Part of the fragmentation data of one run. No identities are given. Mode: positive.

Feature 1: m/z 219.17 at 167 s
219.174 100
195.943 24
177.091 21
191.059 13
203.143 9
194.943 7
189.043 6
133.017 4
164.083 4
141.000 3

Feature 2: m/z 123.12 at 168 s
123.117 100
117.966 72
116.966 28
100.025 27
105.034 13

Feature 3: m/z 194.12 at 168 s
170.973 100
194.117 88
141.970 49
135.044 36
142.978 24
136.112 10
156.957 10
118.954 7
152.963 6
147.957 4

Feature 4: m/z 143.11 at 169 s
120.024 100
102.013 14
125.096 11
143.106 9
116.966 6
107.086 6
117.966 5

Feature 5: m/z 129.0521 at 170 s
111.081 100
129.053 32
101.060 25
111.045 8
105.955 7
111.117 6
114.972 6

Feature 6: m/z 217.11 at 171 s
173.081 100
155.070 86
193.947 83
129.070 61
111.044 55
129.055 11
199.096 7
206.936 7
101.060 6
127.075 5

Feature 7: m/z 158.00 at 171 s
125.003 100
106.992 80
102.092 8
158.003 5

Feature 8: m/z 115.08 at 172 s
115.095 100
115.076 35
114.971 14
115.123 4

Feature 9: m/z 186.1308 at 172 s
163.115 100
145.104 29
107.053 8
127.094 7
121.068 5
181.126 5

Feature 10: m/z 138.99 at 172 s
115.970 100
121.029 31
121.101 5
114.971 3

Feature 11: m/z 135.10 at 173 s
107.086 100
107.049 47
105.070 6

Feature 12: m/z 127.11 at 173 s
109.101 100
127.112 20
109.065 20
116.966 10

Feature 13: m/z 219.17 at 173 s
195.943 100
191.059 63
203.143 41
177.091 30
194.943 24
189.043 21
133.017 19
141.000 15
209.069 14
119.086 12

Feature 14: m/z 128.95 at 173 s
128.951 100
111.081 49
101.060 7
111.117 5
114.972 5
111.044 5

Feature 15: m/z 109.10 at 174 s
109.101 100
107.086 4
100.911 2

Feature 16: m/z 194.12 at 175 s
194.117 100
170.973 100
141.970 52
135.044 36
142.978 26
156.957 11
136.112 7
152.963 7
116.966 6
147.957 6

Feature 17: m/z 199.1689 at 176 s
111.117 100
125.003 41
158.003 37
106.992 28
100.076 27
193.948 19
142.981 7
176.013 6
107.086 5
121.101 5

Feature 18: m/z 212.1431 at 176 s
212.143 100
181.101 24
120.081 22
201.918 7

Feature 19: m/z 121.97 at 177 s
116.966 100
121.966 4

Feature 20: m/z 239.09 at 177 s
239.089 100
192.948 29
215.963 12
200.919 6
218.929 5
172.075 3

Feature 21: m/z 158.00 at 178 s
125.003 100
106.992 85
102.092 7
158.003 6

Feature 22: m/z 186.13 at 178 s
163.115 100
145.104 27
127.094 8
107.053 7
121.068 5
181.125 4

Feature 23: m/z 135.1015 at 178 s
107.086 100
107.049 43
105.070 9

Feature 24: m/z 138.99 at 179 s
115.970 100
121.028 30
121.101 4

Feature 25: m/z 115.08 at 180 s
115.095 100
115.076 43
114.971 13
115.123 4
115.055 4

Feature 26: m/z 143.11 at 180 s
120.024 100
102.013 12
125.096 12
143.106 9
107.086 6
116.966 4

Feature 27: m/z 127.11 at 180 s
109.101 100
109.065 19
127.112 16
116.966 10

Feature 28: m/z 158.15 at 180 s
125.003 100
106.992 74
158.154 32
102.092 9

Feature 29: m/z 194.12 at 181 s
194.117 100
170.973 83
141.970 44
135.044 35
142.978 21
156.957 8
136.112 6
116.966 5
152.962 5
147.957 5

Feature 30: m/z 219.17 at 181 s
195.943 100
203.143 75
191.059 71
194.944 39
177.090 37
133.017 32
189.043 31
209.069 25
141.000 22
151.028 10

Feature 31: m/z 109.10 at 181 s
109.101 100
107.086 3

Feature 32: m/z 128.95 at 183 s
128.951 100
111.081 46
101.060 18
111.045 7
111.117 6
105.955 6

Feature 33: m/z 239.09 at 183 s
239.089 100
192.948 32
215.964 15
105.034 7
218.929 6
200.919 5
228.913 5
119.085 4
122.098 3

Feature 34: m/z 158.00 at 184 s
125.003 100
106.992 82
102.092 9
158.003 5

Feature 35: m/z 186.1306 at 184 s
163.115 100
145.104 26
107.053 9
127.094 7
181.125 5
121.068 4

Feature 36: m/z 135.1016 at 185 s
107.086 100
107.049 42
105.071 13

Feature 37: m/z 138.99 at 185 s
115.970 100
121.029 35
121.101 6

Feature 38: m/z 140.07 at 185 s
116.966 100
140.068 11

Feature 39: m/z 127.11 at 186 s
109.101 100
127.112 17
109.065 16
116.966 8
109.028 3

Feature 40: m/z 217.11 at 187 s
173.081 100
155.070 90
193.947 72
111.044 58
129.070 52
199.096 17
147.080 14
206.935 8
129.055 7
101.060 6

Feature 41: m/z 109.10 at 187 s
109.101 100
107.086 3

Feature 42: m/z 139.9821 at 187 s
116.966 100
139.982 97

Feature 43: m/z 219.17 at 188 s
219.174 100
195.943 25
191.059 15
203.141 8
177.091 7
194.943 5
133.017 5
189.043 5
209.070 5
172.952 4

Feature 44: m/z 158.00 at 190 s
125.003 100
106.992 77
102.092 8
158.003 5

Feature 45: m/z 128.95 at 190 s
128.951 100
111.081 61
101.060 17
111.044 8
105.995 4

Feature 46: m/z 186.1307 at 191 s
163.115 100
145.104 27
107.053 7
127.094 7
121.068 5
181.125 4

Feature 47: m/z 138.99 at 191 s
115.970 100
121.028 34
121.101 5

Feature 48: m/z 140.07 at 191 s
116.966 100
140.068 12

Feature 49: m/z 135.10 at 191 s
107.086 100
107.050 38
105.070 8
104.976 4

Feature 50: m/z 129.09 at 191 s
111.081 100
129.091 45
101.060 34
111.117 9

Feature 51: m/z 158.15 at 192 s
125.003 100
106.992 79
158.154 51
102.092 9

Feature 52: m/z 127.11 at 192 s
109.101 100
127.112 15
109.065 14
116.966 9

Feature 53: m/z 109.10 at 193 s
109.101 100
107.086 4

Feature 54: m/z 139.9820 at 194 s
116.966 100
139.982 100

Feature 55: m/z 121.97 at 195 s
116.966 100
121.966 4

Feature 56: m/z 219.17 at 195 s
195.943 100
191.059 74
203.143 64
194.943 34
177.091 33
189.043 31
133.017 24
209.070 11
172.952 11
151.028 11

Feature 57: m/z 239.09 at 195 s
239.089 100
192.949 22
215.964 12
200.920 5
105.033 5
163.075 4
174.937 3
132.150 3
102.073 3
103.139 3

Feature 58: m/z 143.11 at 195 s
120.024 100
102.013 13
125.096 12
143.106 7
107.086 4
116.966 4

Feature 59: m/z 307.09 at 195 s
192.964 100
261.063 83
205.001 35
241.035 28
174.954 25
194.943 16
243.052 16
201.006 15
186.990 15
284.078 14

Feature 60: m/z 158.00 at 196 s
125.003 100
106.992 79
102.092 7
158.004 5

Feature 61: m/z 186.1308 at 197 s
163.115 100
145.104 26
107.053 8
127.094 7
181.125 5
121.068 5

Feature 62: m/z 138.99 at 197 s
115.970 100
121.029 34
121.101 7
114.971 3

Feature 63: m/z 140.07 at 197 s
116.966 100
140.068 13

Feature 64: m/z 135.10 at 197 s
107.086 100
107.050 56
117.070 9
109.959 7

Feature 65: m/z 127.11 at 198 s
109.101 100
127.112 15
109.065 12
116.966 3

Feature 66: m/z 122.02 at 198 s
116.966 100
122.019 48

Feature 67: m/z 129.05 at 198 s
111.081 100
129.053 31
111.969 22
111.117 14
101.060 10
105.955 7
111.045 6
118.923 5

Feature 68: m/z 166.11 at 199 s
138.081 100
142.979 52
142.967 19
140.986 15
139.982 15
116.966 15
156.957 14
143.002 12
114.971 12
141.978 11

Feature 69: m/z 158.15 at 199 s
125.003 100
106.992 91
158.154 61
102.092 14
139.982 5

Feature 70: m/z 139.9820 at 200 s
116.966 100
139.982 92

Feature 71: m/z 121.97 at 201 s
116.966 100
121.966 4

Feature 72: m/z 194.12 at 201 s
194.117 100
170.973 82
141.970 38
135.044 33
142.978 21
156.957 8
136.112 7
118.954 5
147.957 5
152.963 5

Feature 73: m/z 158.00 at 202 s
125.003 100
106.992 77
102.092 9
158.003 4

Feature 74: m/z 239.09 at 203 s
239.089 100
192.948 22
215.964 16
163.075 12
105.034 12
200.918 6
218.929 4

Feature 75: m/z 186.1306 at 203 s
163.115 100
145.104 28
127.094 9
107.053 7
181.125 4
121.068 3

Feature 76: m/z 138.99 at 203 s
115.970 100
121.028 37
121.101 4
114.971 4

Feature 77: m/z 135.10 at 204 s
107.086 100
107.049 56
105.070 7
117.070 7

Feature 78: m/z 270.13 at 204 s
252.114 100
212.083 57
176.143 36
184.052 11
194.073 6

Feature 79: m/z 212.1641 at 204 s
212.164 100
166.159 92
149.132 76
107.086 24
167.143 21
159.117 10
184.170 8
170.977 7
194.155 7
135.002 7

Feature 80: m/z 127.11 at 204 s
109.101 100
127.112 20
109.065 14
116.966 8

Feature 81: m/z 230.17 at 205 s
212.164 100
166.159 34
149.132 22
167.143 16
184.169 9
194.154 4
111.081 3
195.138 3

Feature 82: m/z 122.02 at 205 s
116.966 100
122.019 38

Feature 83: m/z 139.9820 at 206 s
116.966 100
139.982 92

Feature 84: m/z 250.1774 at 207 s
250.177 100
226.954 33
162.099 21
226.895 17
203.938 17
208.943 10
226.918 9
172.976 5
196.776 4

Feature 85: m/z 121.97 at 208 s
116.966 100
121.966 3

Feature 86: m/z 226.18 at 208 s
180.174 100
226.180 89
163.148 40
107.086 19
173.133 18
121.101 11
220.924 8
124.112 8
198.185 7
181.158 6

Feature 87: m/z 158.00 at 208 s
125.003 100
106.992 82
102.092 13
158.003 6

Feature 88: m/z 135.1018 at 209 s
107.086 100
107.049 33
135.101 8

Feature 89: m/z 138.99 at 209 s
115.970 100
121.029 40
121.101 5

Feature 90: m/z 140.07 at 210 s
116.966 100
140.068 10

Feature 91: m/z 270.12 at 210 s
252.115 100
212.083 61
176.143 47
184.052 11
194.073 5

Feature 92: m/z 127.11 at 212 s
109.101 100
127.112 14
109.065 14
116.966 6

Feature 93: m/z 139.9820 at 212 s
116.966 100
139.982 86

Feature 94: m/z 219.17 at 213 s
219.174 100
195.943 12
203.143 11
191.059 8
133.017 4
141.000 3
209.070 3
189.043 3
177.090 3
194.943 1

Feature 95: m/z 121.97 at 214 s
116.966 100
121.966 5

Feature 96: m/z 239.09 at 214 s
239.089 100
192.947 22
105.034 7
163.075 6
215.965 6
109.101 3

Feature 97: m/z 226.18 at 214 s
226.180 100
180.175 100
163.148 47
173.132 11
107.086 11
198.185 9
208.169 9
121.101 7
124.112 7
111.081 7

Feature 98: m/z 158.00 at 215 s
125.003 100
106.992 81
102.092 12
158.003 3

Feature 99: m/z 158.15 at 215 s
125.003 100
106.992 68
158.154 61
102.092 16

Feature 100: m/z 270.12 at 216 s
252.114 100
212.083 55
176.143 42
184.052 9
194.073 6

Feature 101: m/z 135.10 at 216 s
107.086 100
107.049 52

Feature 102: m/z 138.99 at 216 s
115.970 100
121.028 38
121.101 6

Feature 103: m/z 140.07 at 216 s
116.966 100
140.068 12

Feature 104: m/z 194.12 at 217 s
194.117 100
170.973 73
135.044 38
141.970 34
142.978 19
156.957 6
152.962 6
136.112 5
147.957 5
116.966 5

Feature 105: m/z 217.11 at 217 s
173.081 100
155.070 93
129.070 55
193.947 55
111.044 49
101.060 13
129.055 7
199.097 7
211.959 6
143.086 5

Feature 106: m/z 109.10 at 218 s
109.101 100
107.086 2

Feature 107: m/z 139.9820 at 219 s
116.966 100
139.982 87

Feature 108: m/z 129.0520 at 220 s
111.081 100
129.052 30
101.060 25
111.044 9
111.117 8
111.968 7

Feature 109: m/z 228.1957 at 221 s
175.148 100
109.101 78
193.158 43
133.101 32
119.086 29
147.117 21
137.096 16
151.148 15
111.081 13
149.132 7

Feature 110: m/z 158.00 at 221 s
125.003 100
106.992 78
102.092 12
158.003 4

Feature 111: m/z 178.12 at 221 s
178.123 100
119.049 28
150.027 10
154.969 10
172.952 3
154.999 2

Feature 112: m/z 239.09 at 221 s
239.089 100
192.948 23
105.034 11
163.075 6
215.963 6
200.917 6
183.101 5
218.929 4
211.080 3

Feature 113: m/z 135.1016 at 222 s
107.086 100
107.050 39
105.070 11

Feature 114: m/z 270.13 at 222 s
252.115 100
212.083 52
176.143 40
184.052 9
194.073 7

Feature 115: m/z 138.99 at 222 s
115.970 100
121.029 42
121.102 9

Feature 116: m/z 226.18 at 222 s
180.174 100
226.180 87
163.148 47
107.086 21
181.158 16
121.101 15
198.185 13
173.132 12
124.112 11
208.169 9

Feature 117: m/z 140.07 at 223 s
116.966 100
140.068 15

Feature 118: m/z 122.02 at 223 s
116.966 100
122.019 41

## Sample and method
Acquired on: qExactive
Study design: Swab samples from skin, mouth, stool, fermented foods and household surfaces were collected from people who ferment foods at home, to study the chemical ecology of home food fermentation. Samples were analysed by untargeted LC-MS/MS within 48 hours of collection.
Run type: blank
Method: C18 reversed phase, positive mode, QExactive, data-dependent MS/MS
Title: Fermentation Festival Samples GNPS
